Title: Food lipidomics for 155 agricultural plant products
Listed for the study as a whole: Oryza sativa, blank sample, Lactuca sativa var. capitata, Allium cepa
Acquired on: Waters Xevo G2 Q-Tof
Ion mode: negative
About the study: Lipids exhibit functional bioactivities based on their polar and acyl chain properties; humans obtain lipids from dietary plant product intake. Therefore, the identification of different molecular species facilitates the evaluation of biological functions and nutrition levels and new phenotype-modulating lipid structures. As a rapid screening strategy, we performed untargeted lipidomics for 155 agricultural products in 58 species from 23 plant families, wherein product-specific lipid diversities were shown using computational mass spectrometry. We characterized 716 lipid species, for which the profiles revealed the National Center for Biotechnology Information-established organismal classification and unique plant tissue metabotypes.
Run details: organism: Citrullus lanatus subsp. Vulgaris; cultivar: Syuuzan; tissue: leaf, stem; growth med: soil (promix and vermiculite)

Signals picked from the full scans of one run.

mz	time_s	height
219.8456	11	1.1e3
563.1799	16	2.2e5
547.1853	16	1.3e5
341.0893	16	1.0e5
447.1533	16	1.6e4
325.0952	16	9.1e3
179.0349	16	8.0e3
709.2381	16	7.6e3
461.1681	16	6.2e3
355.1063	16	4.9e3
161.0252	16	4.6e3
112.9880	16	4.3e3
431.1013	16	3.6e3
725.2415	16	1.9e3
133.0304	16	1.2e3
577.1956	18	5.5e4
173.0092	18	9.4e3
133.0507	18	3.4e3
279.0871	18	3.2e3
193.0513	18	1.6e3
1127.3599	18	1.3e3
404.0842	18	8.0e2
610.1805	20	3.3e3
178.8415	20	3.2e3
176.8431	20	2.2e3
447.0994	20	1.1e3
652.0659	23	8.6e2
465.9520	23	7.9e2
465.9554	28	8.5e2
219.8462	31	9.8e2
219.8440	34	1.0e3
197.8089	36	8.0e2
100.9340	37	7.8e2
180.8384	38	9.4e2
176.8429	39	1.4e3
195.8107	40	7.9e2
221.8426	44	8.6e2
176.8443	44	8.1e2
221.8445	47	8.4e2
681.4263	48	9.3e2
